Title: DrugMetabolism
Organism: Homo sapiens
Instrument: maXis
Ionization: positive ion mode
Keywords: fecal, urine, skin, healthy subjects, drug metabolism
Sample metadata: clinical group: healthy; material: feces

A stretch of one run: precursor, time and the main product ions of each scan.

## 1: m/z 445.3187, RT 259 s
113.0869|5%
131.0850|8%
150.0620|5%
151.0624|5%
173.0001|5%
196.9769|7%
197.0070|6%
233.1151|20%
234.1183|6%
290.0701|10%
309.1547|6%
320.0571|6%
324.9110|8%
345.2234|5%
368.7632|6%
373.2343|6%
387.2457|6%
399.0124|7%
427.3280|8%
443.2687|13%
443.3440|9%
445.3150|100%

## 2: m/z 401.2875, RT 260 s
81.0652|2%
116.9640|3%
133.9712|5%
149.0576|3%
151.9777|2%
225.0129|2%
269.0787|3%
277.1896|3%
325.9853|3%
327.9908|4%
329.1901|4%
334.9920|2%
358.9859|3%
367.9924|3%
376.0082|4%
378.0001|3%
389.0897|3%
393.7587|3%
399.0760|7%
399.3149|8%
399.3852|3%
401.2884|100%

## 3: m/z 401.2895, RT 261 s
115.9593|7%
133.9648|2%
149.0605|2%
223.0841|1%
247.9316|1%
267.0677|2%
328.1802|2%
336.9959|2%
345.9954|2%
346.9817|1%
351.0196|2%
356.0172|2%
361.2498|1%
363.1042|1%
377.0524|1%
383.2242|2%
390.1682|2%
396.0310|2%
399.0771|5%
399.2067|2%
399.3069|4%
401.2889|100%

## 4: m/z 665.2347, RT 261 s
153.0911|2%
186.1211|2%
228.1239|3%
303.0003|2%
337.1050|86%
337.2449|3%
338.1087|13%
338.2235|2%
339.1088|4%
351.1210|100%
352.1223|21%
353.1264|7%
353.2391|5%
357.1383|2%
440.5416|2%
663.4537|5%

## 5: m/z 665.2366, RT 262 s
161.1111|3%
176.1208|3%
261.0150|4%
265.1029|3%
319.1469|3%
337.1072|85%
338.1095|23%
351.1182|100%
352.1242|27%
353.1224|3%
357.1690|3%
370.1956|4%
393.0643|4%
418.6964|3%
511.0207|3%
521.2924|3%
522.0381|3%
527.1417|3%
549.3292|3%
576.9669|3%
606.9883|3%
663.4258|11%

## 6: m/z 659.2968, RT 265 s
140.0768|8%
185.1984|6%
195.0827|6%
228.1508|6%
233.0556|5%
257.1154|5%
325.2103|8%
337.1232|15%
344.2352|5%
345.1502|6%
345.1830|100%
346.1850|15%
347.1396|7%
366.1290|5%
402.0856|5%
473.0937|6%
531.3796|6%
537.0859|6%
619.1971|5%
641.3444|5%
646.3656|6%
657.3647|9%

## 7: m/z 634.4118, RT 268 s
96.0849|9%
142.0835|9%
154.0884|55%
155.0911|10%
172.0936|15%
289.0549|8%
289.1924|10%
365.1343|38%
375.2368|8%
383.0467|9%
424.3474|17%
435.0963|8%
436.3425|17%
437.3414|17%
438.8823|8%
454.3562|100%
455.3620|19%
472.3630|16%
567.2885|8%
616.4106|10%
631.2087|9%
632.9033|11%

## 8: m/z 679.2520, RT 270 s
133.0840|2%
337.1049|100%
338.1057|16%
365.1371|75%
366.1417|15%
367.1416|4%
676.3942|2%

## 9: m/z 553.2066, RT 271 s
80.0515|4%
149.0581|36%
150.0667|3%
155.0983|7%
166.0882|5%
175.0629|4%
193.0904|12%
283.2231|4%
289.1967|5%
298.3489|4%
333.0902|6%
337.1059|6%
392.7461|5%
399.2622|4%
437.1118|3%
496.1674|4%
520.3157|4%
550.6263|8%
551.3236|7%
551.5646|4%
551.6525|5%
553.2043|100%

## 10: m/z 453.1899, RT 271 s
156.9812|3%
157.0873|4%
161.0553|4%
179.0096|3%
194.9662|4%
195.0967|4%
205.0133|4%
208.1040|4%
231.1752|5%
276.9203|4%
301.0471|4%
309.0566|6%
317.1941|5%
331.1624|3%
355.2206|4%
363.8163|3%
395.8029|5%
415.1675|4%
432.3094|4%
447.7890|6%
451.2110|3%
453.1874|100%

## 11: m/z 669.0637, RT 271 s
89.0557|82%
121.0613|41%
122.0654|28%
133.0861|100%
177.1103|41%
199.0962|38%
291.2305|28%
294.8228|33%
307.2341|28%
333.2075|30%
365.1304|54%
372.1656|28%
375.2198|30%
417.0610|30%
495.2511|30%
527.6031|38%
599.3694|28%
660.3738|28%
666.7209|44%
667.0642|72%
667.2950|34%
667.4017|56%

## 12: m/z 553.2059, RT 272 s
89.0573|3%
95.0815|1%
131.0698|2%
149.0527|1%
177.1073|2%
188.0968|2%
247.2043|1%
282.1568|2%
311.2016|1%
333.0909|3%
336.6876|1%
388.3090|3%
417.0675|1%
431.1710|3%
549.9438|1%
550.3162|7%
550.5663|1%
550.7926|1%
551.3194|28%
551.5709|4%
551.6569|19%
553.2044|100%

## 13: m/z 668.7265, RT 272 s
133.0818|12%
165.0917|4%
166.0915|9%
174.0858|3%
177.1098|8%
210.1181|6%
237.1392|4%
247.2052|6%
254.1439|7%
287.8460|4%
291.2325|6%
333.2126|6%
361.8858|3%
548.6068|4%
645.3218|5%
647.4018|4%
652.7066|5%
661.7464|4%
665.7349|4%
666.7085|6%
667.0625|24%
668.7244|100%

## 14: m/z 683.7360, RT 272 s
85.0971|5%
144.0771|4%
221.1407|8%
292.2345|4%
298.1653|5%
337.1037|33%
338.1108|32%
339.1125|13%
356.2372|4%
365.1388|48%
366.1414|80%
367.1430|18%
368.1453|10%
676.4061|6%
680.3581|9%
680.7467|6%
681.3867|9%
681.7410|10%
681.7980|6%
682.0341|4%
682.0831|19%
683.7322|100%

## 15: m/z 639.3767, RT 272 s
85.0972|5%
89.0545|6%
127.1455|4%
133.0858|11%
144.0749|3%
165.0861|4%
166.0883|9%
178.1173|4%
188.1248|3%
191.7733|3%
287.1670|8%
289.1921|5%
291.2336|5%
318.1928|3%
355.7339|4%
495.2574|3%
506.0951|3%
632.3734|3%
636.4519|4%
637.3660|12%
637.7092|17%
639.3748|100%

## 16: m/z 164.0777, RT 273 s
105.0304|100%
106.0337|13%
164.0778|35%

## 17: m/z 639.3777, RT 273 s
89.0579|9%
133.0836|7%
144.0743|2%
161.0420|2%
166.0898|3%
168.1052|3%
177.1113|9%
210.1179|4%
247.2071|3%
263.1376|3%
291.2311|3%
298.1733|4%
301.8390|2%
363.1778|2%
399.2562|3%
407.2055|3%
468.2775|2%
476.2935|2%
537.7858|3%
637.3737|6%
637.7042|11%
639.3745|100%

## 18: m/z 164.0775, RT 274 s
105.0300|100%
106.0340|12%
164.0771|44%

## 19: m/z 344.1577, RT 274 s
105.0302|12%
163.0740|100%
164.0777|12%

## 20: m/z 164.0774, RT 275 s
105.0302|100%
106.0335|13%
164.0773|40%

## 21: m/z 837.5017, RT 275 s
87.0387|2%
89.0567|3%
133.0843|3%
144.0746|2%
155.0977|1%
177.1116|6%
178.1198|1%
188.1006|2%
232.1327|1%
247.2104|1%
265.1674|1%
291.2315|2%
365.1405|3%
495.2486|2%
772.4609|2%
826.5109|2%
826.9927|2%
834.4410|2%
834.4932|3%
835.0139|15%
835.5200|12%
837.5009|100%

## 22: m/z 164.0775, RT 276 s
105.0308|100%
106.0330|13%
164.0779|43%

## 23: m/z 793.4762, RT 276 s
87.0383|1%
89.0580|3%
133.0844|4%
155.0995|1%
166.0878|2%
177.1106|3%
188.1037|2%
199.1274|1%
221.1364|1%
243.1505|1%
247.2023|2%
287.1729|1%
291.2316|2%
311.1992|1%
365.1379|1%
495.2597|2%
760.4778|1%
782.9882|1%
790.4662|6%
790.9871|12%
791.4987|14%
793.4730|100%

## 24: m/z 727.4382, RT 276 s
87.0413|1%
89.0558|3%
121.0636|1%
131.0681|1%
133.0835|5%
155.0977|1%
175.0948|2%
177.1116|5%
188.1028|1%
199.1263|3%
221.1380|2%
243.1513|3%
247.2081|2%
265.1660|2%
291.2331|2%
664.3882|1%
716.4438|2%
716.9419|1%
724.4244|3%
724.9554|12%
725.4506|10%
727.4339|100%

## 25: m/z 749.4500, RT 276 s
87.0407|1%
89.0558|2%
124.0784|1%
133.0833|6%
146.0919|1%
155.0998|2%
175.0975|1%
177.1119|2%
178.1131|1%
199.1284|1%
210.1185|2%
221.1364|1%
247.2040|1%
265.1651|2%
291.2343|2%
309.1904|1%
738.4532|1%
738.9631|1%
746.4429|4%
746.9641|10%
747.4691|11%
749.4473|100%

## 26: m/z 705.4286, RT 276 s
365.1369|100%
366.1403|19%
705.4213|14%

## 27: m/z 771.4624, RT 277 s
87.0407|2%
89.0553|2%
124.0770|2%
127.1476|1%
133.0829|5%
166.0886|1%
177.1101|3%
210.1134|1%
221.1382|3%
291.2310|1%
292.2361|1%
365.1303|1%
433.0453|1%
705.4226|1%
705.9576|1%
727.9329|2%
760.4647|1%
768.4501|2%
768.9809|14%
769.0731|1%
769.4869|13%
771.4604|100%

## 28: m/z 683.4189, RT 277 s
85.0979|11%
89.0566|23%
121.0610|9%
133.0838|43%
155.0986|19%
165.0910|10%
177.1109|41%
199.1228|16%
221.1389|28%
243.1513|29%
247.2035|13%
265.1654|17%
291.2313|34%
337.1048|20%
338.1074|23%
365.1355|100%
366.1400|64%
367.1441|27%
672.9221|12%
680.4006|24%
680.9291|84%
681.4315|59%

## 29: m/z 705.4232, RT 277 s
133.0830|3%
177.1111|3%
365.1367|100%
366.1411|19%
702.9413|9%
703.4457|6%
705.4207|77%

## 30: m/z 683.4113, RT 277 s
89.0553|3%
133.0835|4%
155.0967|1%
166.0884|1%
177.1108|3%
188.1006|1%
199.1261|1%
221.1368|2%
243.1547|1%
247.2069|1%
265.1646|1%
291.2316|2%
337.1076|2%
338.1104|2%
365.1353|6%
366.1384|5%
367.1456|2%
672.4144|1%
680.4005|2%
680.9276|7%
681.4309|6%
683.4089|100%

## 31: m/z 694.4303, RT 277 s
89.0564|27%
133.0843|48%
144.0764|27%
166.0905|40%
177.1090|27%
188.1010|23%
210.1159|36%
221.1415|29%
232.1301|46%
291.2328|22%
298.1690|24%
407.2076|21%
451.2289|33%
661.3964|44%
661.8965|33%
662.3973|23%
669.3772|32%
669.8917|26%
691.3959|100%
691.8962|57%
692.4012|56%
694.4324|52%

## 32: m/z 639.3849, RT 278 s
85.0983|1%
89.0558|4%
121.0600|1%
133.0839|3%
155.0961|1%
165.0905|1%
177.1111|4%
188.1057|1%
199.1241|2%
209.1156|1%
221.1382|2%
243.1512|1%
247.2069|2%
265.1674|1%
291.2342|3%
339.1586|1%
628.3917|1%
629.3963|1%
636.3725|3%
636.9044|7%
637.4035|5%
639.3820|100%

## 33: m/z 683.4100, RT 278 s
89.0558|2%
133.0838|3%
155.0967|1%
165.0867|1%
177.1072|1%
188.1009|1%
209.1176|1%
221.1417|1%
243.1543|1%
247.2073|1%
291.2345|2%
298.1660|1%
337.1038|2%
338.1093|2%
365.1369|2%
366.1406|3%
495.2546|1%
672.4276|1%
680.4005|1%
680.9274|7%
681.4300|5%
683.4075|100%

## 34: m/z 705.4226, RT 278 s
87.0393|2%
89.0567|3%
121.0603|1%
133.0830|4%
144.0773|1%
166.0892|2%
177.1109|3%
188.1041|1%
221.1401|2%
247.2041|2%
265.1634|1%
287.1777|1%
291.2295|2%
365.1359|13%
366.1425|2%
407.2023|2%
694.4309|1%
694.9164|1%
702.4069|1%
702.9437|12%
703.4490|7%
705.4220|100%

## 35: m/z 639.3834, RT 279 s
85.0986|1%
87.0404|1%
89.0557|3%
133.0834|4%
146.0927|1%
147.0803|1%
155.0972|1%
165.0906|1%
177.1113|3%
199.1244|1%
221.1364|2%
232.1291|1%
243.1541|1%
247.2026|1%
265.1649|1%
276.1497|1%
291.2317|2%
339.1567|2%
636.3677|1%
636.9005|5%
637.4073|4%
639.3818|100%

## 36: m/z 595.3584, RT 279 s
87.0405|1%
89.0569|1%
121.0607|1%
127.1440|1%
133.0834|3%
155.0981|1%
165.0890|1%
177.1121|3%
188.1016|1%
199.1245|1%
221.1373|1%
243.1492|1%
247.2020|1%
273.2255|1%
291.2318|2%
584.3698|1%
584.8682|1%
585.3613|1%
592.3456|3%
592.8766|4%
593.3773|2%
595.3565|100%

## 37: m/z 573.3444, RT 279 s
89.0562|2%
121.0615|1%
124.0803|1%
133.0829|3%
146.0929|1%
155.0978|1%
177.1121|4%
188.1018|1%
199.1233|1%
221.1392|2%
232.1235|1%
247.2071|1%
265.1654|1%
291.2309|2%
309.1908|1%
562.3481|1%
562.8575|1%
570.3336|4%
570.8615|3%
571.0015|1%
571.3557|2%
573.3438|100%

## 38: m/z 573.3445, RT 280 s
89.0563|1%
121.0604|1%
127.1458|1%
133.0849|4%
155.0982|1%
165.0906|1%
177.1130|4%
199.1237|2%
221.1394|1%
243.1498|1%
247.2030|1%
291.2325|2%
311.2044|1%
562.3521|2%
562.8601|1%
563.3657|1%
570.3332|2%
570.6708|2%
570.8633|5%
571.0040|2%
571.3611|3%
573.3434|100%

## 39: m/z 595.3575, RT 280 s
89.0560|3%
127.1459|1%
131.0701|1%
133.0838|3%
144.0758|1%
155.0966|1%
177.1102|3%
188.1039|1%
199.1260|2%
209.1197|1%
221.1355|1%
239.1458|1%
247.2015|3%
254.1469|1%
291.2309|2%
495.2551|1%
584.3705|2%
584.8693|1%
592.3453|2%
592.8671|3%
593.3788|3%
595.3565|100%

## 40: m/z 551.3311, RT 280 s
89.0568|3%
102.0668|1%
121.0624|2%
133.0844|2%
134.0859|1%
147.0795|1%
155.0994|1%
165.0918|2%
166.0918|1%
177.1103|4%
188.1018|1%
209.1208|1%
247.2061|1%
291.2320|1%
407.2009|1%
451.2293|1%
477.7719|1%
540.8386|1%
548.3207|3%
548.8483|3%
549.3282|1%
551.3307|100%

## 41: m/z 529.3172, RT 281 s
85.0961|1%
89.0558|3%
121.0635|2%
133.0844|3%
155.0977|1%
165.0900|1%
177.1122|2%
199.1227|1%
221.1380|2%
243.1486|1%
265.1659|1%
291.2344|2%
455.2551|1%
518.3212|1%
518.8312|2%
526.3064|3%
526.6494|3%
526.8311|2%
526.9782|2%
527.3148|2%
527.6483|1%
529.3163|100%

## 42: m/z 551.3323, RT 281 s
85.0990|2%
87.0425|1%
89.0562|2%
117.0843|1%
121.0649|2%
127.1452|1%
133.0838|4%
144.0760|1%
155.1011|1%
164.1057|1%
166.0916|2%
177.1108|2%
221.1361|3%
291.2345|1%
339.0936|1%
526.6528|1%
540.3353|1%
540.8447|1%
548.3173|3%
548.8333|2%
549.3411|2%
551.3307|100%

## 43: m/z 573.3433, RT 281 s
85.0978|2%
89.0560|3%
121.0598|1%
124.0783|1%
133.0837|4%
155.0959|2%
166.0847|1%
177.1102|2%
199.1262|2%
210.1134|1%
221.1384|2%
232.1251|1%
337.1058|2%
562.3575|3%
569.8566|1%
570.3348|2%
570.6708|6%
570.8442|2%
571.0095|3%
571.3416|4%
571.6668|2%
573.3436|100%

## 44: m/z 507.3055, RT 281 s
85.0989|2%
87.0411|1%
89.0562|5%
121.0643|2%
127.1483|1%
133.0853|4%
144.0759|2%
146.0921|1%
155.0990|2%
165.0837|1%
177.1120|3%
221.1384|2%
227.2033|1%
247.2134|2%
433.7483|1%
495.2632|1%
496.3190|1%
496.8127|1%
504.2995|2%
504.8024|2%
505.3057|2%
507.3036|100%

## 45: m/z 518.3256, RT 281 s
85.0954|44%
89.0569|41%
90.0653|35%
121.0655|35%
133.0822|31%
144.0724|40%
166.0894|60%
175.0968|36%
200.8773|31%
210.1168|100%
232.1316|40%
247.2002|48%
291.2355|33%
329.2466|32%
333.7109|36%
355.2255|32%
459.5221|34%
495.2645|31%
499.2441|31%
515.1921|35%
515.2828|37%
516.3820|49%

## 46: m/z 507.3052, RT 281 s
85.0965|2%
89.0560|3%
102.0645|1%
121.0618|3%
133.0847|4%
144.0748|1%
146.0977|1%
163.1181|1%
165.0815|1%
177.1118|3%
199.1263|1%
209.1161|1%
221.1394|3%
265.1641|1%
291.2334|1%
311.2028|1%
495.2758|1%
504.2954|2%
504.7983|3%
505.2929|1%
505.3401|2%
507.3029|100%

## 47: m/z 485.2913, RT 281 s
85.0982|2%
89.0577|3%
99.9809|1%
121.0608|2%
133.0818|3%
165.0867|2%
165.1075|1%
177.1122|4%
199.1267|2%
209.1173|1%
247.2096|3%
291.2373|1%
376.1005|1%
411.2422|2%
442.1957|1%
446.1471|1%
451.2439|1%
475.3234|1%
482.2891|4%
482.7959|3%
483.2999|1%
485.2912|100%

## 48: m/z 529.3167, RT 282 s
89.0539|4%
121.0606|2%
124.0789|2%
133.0840|2%
141.0488|1%
142.0762|1%
147.0784|1%
155.0938|1%
177.1083|2%
232.1281|2%
243.1216|1%
247.2009|2%
289.1976|1%
291.2335|2%
526.3065|3%
526.6376|10%
526.8185|2%
526.9821|3%
527.3086|4%
527.3306|3%
527.6207|1%
529.3173|100%

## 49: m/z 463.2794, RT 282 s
89.0586|2%
121.0638|2%
124.0771|5%
133.0829|7%
165.0907|3%
201.0434|2%
209.1168|2%
210.1176|2%
221.1393|2%
243.1506|3%
247.2027|2%
253.1411|2%
337.1046|2%
351.2051|2%
417.1335|2%
427.0782|2%
435.1597|5%
440.1660|2%
458.1598|3%
460.2664|6%
460.7678|7%
463.2773|100%

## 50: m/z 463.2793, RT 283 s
85.0979|4%
119.0821|2%
124.0782|2%
125.0751|2%
133.0833|5%
161.1028|3%
187.0196|2%
188.0931|2%
203.0006|2%
219.1998|2%
275.2580|2%
285.1878|2%
292.2360|2%
337.1005|2%
389.2293|2%
440.1585|2%
443.3163|2%
460.0500|2%
460.3050|2%
461.2849|2%
461.3698|2%
463.2780|100%

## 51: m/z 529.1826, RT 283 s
102.0651|9%
113.1363|5%
128.1510|5%
133.0868|11%
144.0761|4%
209.0340|5%
219.0497|5%
221.1503|5%
226.1274|6%
233.0733|5%
345.7324|5%
407.2082|6%
432.3451|5%
441.2325|5%
455.2686|6%
485.2944|4%
513.2922|6%
526.6504|33%
526.8143|4%
526.9781|27%
527.3174|19%
529.1843|100%

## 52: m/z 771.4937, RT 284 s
115.0893|1%
133.0871|1%
308.0909|1%
337.1039|2%
409.3009|1%
428.1479|1%
501.2500|1%
529.9296|1%
633.2182|1%
685.3781|1%
690.5938|1%
713.4136|1%
750.9277|1%
752.6181|1%
757.3339|1%
767.9782|1%
768.4672|1%
768.5386|2%
769.3677|2%
769.4786|1%
769.9068|1%
771.4862|100%

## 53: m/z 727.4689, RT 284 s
89.0577|1%
145.0509|1%
226.1985|1%
279.1519|1%
287.1342|1%
331.1789|1%
415.2349|1%
416.1562|1%
419.1647|1%
433.2941|1%
434.0468|1%
434.1360|1%
438.2693|1%
485.3293|1%
525.5815|1%
686.3676|1%
690.9249|1%
723.6039|1%
724.4507|2%
725.4325|3%
725.5173|2%
727.4583|100%

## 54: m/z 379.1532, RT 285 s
85.1019|6%
113.1293|4%
163.0732|5%
165.1250|4%
177.0839|6%
224.1346|5%
227.1449|4%
300.2862|7%
319.2273|9%
327.0186|4%
335.2656|4%
336.0997|5%
337.2213|5%
341.1849|5%
341.2153|6%
342.2126|9%
350.9647|5%
354.1546|4%
360.0334|9%
361.2829|5%
366.9985|7%
379.1525|100%

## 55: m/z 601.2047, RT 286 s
89.0561|1%
177.1079|1%
188.1026|1%
210.1157|1%
233.0779|3%
234.0757|1%
298.0907|1%
298.1663|1%
381.0468|1%
381.0949|7%
382.0942|1%
383.1018|1%
479.1695|3%
480.1744|1%
534.5919|1%
547.8428|1%
560.3148|1%
564.7116|1%
598.3795|1%
598.4198|1%
599.3924|1%
601.2048|100%

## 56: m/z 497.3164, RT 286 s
133.0864|4%
134.1127|3%
144.0736|3%
155.1033|4%
177.1078|7%
210.1142|2%
216.0279|4%
276.1190|3%
297.9781|3%
308.2216|3%
368.0501|3%
379.1765|3%
385.1788|2%
401.2271|3%
423.3585|3%
464.3199|3%
464.3642|3%
494.3105|4%
494.8134|4%
495.2345|5%
495.3134|4%
497.3183|100%

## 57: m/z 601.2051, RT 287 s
118.0864|1%
155.0965|1%
166.0871|1%
171.1356|1%
221.1392|2%
233.0481|1%
233.0788|4%
287.1616|1%
305.2613|1%
331.1602|1%
340.2256|1%
341.3100|1%
355.1696|1%
381.0937|6%
382.0978|1%
409.1107|1%
421.1376|1%
445.2667|1%
479.1717|4%
591.8602|1%
597.3939|1%
601.2040|100%

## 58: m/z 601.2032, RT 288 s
83.0830|2%
87.0393|2%
89.0536|2%
165.0900|2%
178.1054|2%
193.9882|2%
233.0752|9%
253.7871|2%
254.1948|2%
295.6854|2%
298.1463|2%
340.2313|2%
347.1761|2%
381.0915|13%
382.0877|3%
384.7490|2%
479.1808|2%
554.4720|2%
592.8604|2%
598.4451|3%
599.3659|2%
601.2045|100%

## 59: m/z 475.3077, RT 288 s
87.0342|1%
89.0569|3%
124.0798|1%
133.0843|3%
172.1026|2%
175.1199|2%
177.1120|2%
232.1340|1%
309.1661|1%
328.0913|1%
337.0957|2%
384.2479|1%
428.3134|1%
442.0372|1%
445.7159|1%
454.3531|1%
464.3095|1%
464.8144|2%
472.2979|1%
472.7995|1%
473.3507|9%
475.3054|100%

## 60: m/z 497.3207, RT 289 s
90.0538|1%
105.0310|2%
133.0829|3%
155.0934|1%
176.9819|1%
195.1256|1%
232.1292|1%
254.1404|2%
347.1623|1%
348.8568|1%
349.1712|1%
375.2303|1%
395.2270|2%
431.8666|1%
446.5244|1%
453.4578|1%
486.3250|1%
494.3007|1%
494.8012|1%
494.8406|1%
495.3097|1%
497.3206|100%
